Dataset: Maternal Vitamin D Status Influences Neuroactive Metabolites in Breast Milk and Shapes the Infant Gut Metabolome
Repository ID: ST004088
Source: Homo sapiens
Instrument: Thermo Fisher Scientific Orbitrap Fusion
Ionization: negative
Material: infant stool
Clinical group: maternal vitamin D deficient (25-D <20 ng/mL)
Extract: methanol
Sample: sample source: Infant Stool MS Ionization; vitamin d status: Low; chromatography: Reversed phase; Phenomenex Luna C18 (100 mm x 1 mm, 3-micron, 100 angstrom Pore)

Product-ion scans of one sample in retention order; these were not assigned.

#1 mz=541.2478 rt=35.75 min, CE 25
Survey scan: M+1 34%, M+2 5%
- S over 33%: 202.0788 541.2476
- M 8 to 33%: 202.1010 511.2370
- W up to 8%: 96.9598 202.0501

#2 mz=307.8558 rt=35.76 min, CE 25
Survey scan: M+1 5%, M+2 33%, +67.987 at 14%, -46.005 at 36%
- S over 33%: 202.0788
- M 8 to 33%: 202.1012
- W up to 8%: 217.8607

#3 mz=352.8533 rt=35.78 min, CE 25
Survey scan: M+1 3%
- S over 33%: 202.0788
- M 8 to 33%: 202.1010
- W up to 8%: 146.9385 202.0504 202.1075

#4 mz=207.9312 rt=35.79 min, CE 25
- S over 33%: 202.0788
- M 8 to 33%: 202.1011
- W up to 8%: 101.9406 162.9826 202.0443 202.0503 202.1074

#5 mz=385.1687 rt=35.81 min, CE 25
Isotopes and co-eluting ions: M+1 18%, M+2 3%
- S over 33%: 202.0788
- M 8 to 33%: 202.1013 385.1695
- W up to 8%: 202.0433 202.1075

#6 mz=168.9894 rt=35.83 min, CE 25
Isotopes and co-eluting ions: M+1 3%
- S over 33%: 168.9893
- W up to 8%: 51.7225 53.9426 60.5773 63.4437 101.7660 128.3431 152.0639

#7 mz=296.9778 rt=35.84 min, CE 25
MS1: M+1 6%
- S over 33%: 202.0788
- M 8 to 33%: 202.1012 230.9863
- W up to 8%: 130.9924 180.9892 202.0432 202.1074 296.9781

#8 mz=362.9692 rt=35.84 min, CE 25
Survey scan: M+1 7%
- S over 33%: 168.9893 202.0788 318.9797
- M 8 to 33%: 118.9923
- W up to 8%: 202.1010 319.9830

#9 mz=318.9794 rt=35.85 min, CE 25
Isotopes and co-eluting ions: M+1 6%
- S over 33%: 118.9923 168.9893 318.9797
- M 8 to 33%: 202.0788

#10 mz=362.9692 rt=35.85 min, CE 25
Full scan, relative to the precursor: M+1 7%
- S over 33%: 118.9923 168.9893 202.0788 318.9797
- M 8 to 33%: 202.1013 319.9831
- W up to 8%: 202.1075

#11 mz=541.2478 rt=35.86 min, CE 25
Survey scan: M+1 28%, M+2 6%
- S over 33%: 202.0788
- M 8 to 33%: 96.9597 202.1011
- W up to 8%: 202.1076

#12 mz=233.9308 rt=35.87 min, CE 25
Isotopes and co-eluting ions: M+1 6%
- S over 33%: 202.0788
- M 8 to 33%: 202.1010
- W up to 8%: 99.9453 143.9352 202.0442 202.1075

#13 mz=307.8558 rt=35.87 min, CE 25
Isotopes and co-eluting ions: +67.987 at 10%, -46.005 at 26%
- S over 33%: 202.0788
- M 8 to 33%: 202.1013 217.8606

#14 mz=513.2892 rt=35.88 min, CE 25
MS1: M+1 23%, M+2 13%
- S over 33%: 202.0788 513.2892
- M 8 to 33%: 202.1013
- W up to 8%: 202.1074

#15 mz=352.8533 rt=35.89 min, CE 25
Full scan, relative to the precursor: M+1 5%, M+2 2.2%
- S over 33%: 202.0788
- M 8 to 33%: 146.9384 202.1011
- W up to 8%: 102.9485 202.1075 218.8686

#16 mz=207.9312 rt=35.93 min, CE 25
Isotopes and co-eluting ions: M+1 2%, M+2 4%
- S over 33%: 202.0788
- M 8 to 33%: 202.0505 202.1009
- W up to 8%: 101.9407 118.9927 145.9306 162.9830

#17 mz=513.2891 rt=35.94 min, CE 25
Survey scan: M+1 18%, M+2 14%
- S over 33%: 202.0788
- M 8 to 33%: 202.1011
- W up to 8%: 96.9598 202.0436 202.1075

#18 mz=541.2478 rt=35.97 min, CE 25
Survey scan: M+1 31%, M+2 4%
- S over 33%: 202.0788 541.2477
- M 8 to 33%: 202.0499 202.1011 511.2371
- W up to 8%: 96.9599 202.0440

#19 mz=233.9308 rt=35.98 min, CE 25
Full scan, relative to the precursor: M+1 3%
- S over 33%: 202.0788
- M 8 to 33%: 99.9453 143.9352 202.1011
- W up to 8%: 202.1074

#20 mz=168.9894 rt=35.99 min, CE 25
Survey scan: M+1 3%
- S over 33%: 168.9893
- W up to 8%: 62.9543 91.9546 101.9056

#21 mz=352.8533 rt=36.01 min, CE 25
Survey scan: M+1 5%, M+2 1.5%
- S over 33%: 202.0788
- M 8 to 33%: 102.9485 146.9385 174.8785 202.1011 218.8687
- W up to 8%: 190.9285 202.1075

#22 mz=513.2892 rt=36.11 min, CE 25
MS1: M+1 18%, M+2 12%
- S over 33%: 202.0788
- M 8 to 33%: 202.1012
- W up to 8%: 96.9598 202.0438 202.0500 202.1075

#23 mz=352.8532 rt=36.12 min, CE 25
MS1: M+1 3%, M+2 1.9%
- S over 33%: 202.0788
- M 8 to 33%: 102.9485 146.9385 174.8785 202.1011 218.8687
- W up to 8%: 190.9285 202.1075

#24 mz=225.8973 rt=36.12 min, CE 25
- S over 33%: 202.0788
- M 8 to 33%: 91.9118 135.9018 202.0501 202.1010

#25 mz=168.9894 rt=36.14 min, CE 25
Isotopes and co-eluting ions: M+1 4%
- S over 33%: 168.9893
- W up to 8%: 62.0175 94.0635 97.1125 100.8753 153.0034 154.9025

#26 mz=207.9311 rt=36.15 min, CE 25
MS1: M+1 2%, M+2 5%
- S over 33%: 202.0788
- M 8 to 33%: 101.9406 145.9306 202.1012
- W up to 8%: 117.9355 118.9929 162.9828 202.1075

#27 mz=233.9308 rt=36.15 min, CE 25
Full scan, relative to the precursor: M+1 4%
- S over 33%: 202.0788
- M 8 to 33%: 99.9453 143.9353 202.1012
- W up to 8%: 202.0446

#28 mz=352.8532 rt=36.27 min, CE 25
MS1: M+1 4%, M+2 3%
- S over 33%: 202.0788
- M 8 to 33%: 102.9485 146.9385 202.0498 202.1012
- W up to 8%: 118.9435 174.8785 190.9285 218.8686 236.8794

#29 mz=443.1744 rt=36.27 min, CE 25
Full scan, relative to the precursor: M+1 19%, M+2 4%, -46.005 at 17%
- S over 33%: 202.0788
- M 8 to 33%: 202.0499 202.1012 443.1756
- W up to 8%: 202.0444

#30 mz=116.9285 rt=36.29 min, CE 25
- S over 33%: 73.0291 99.9255 116.9282
- W up to 8%: 99.0084
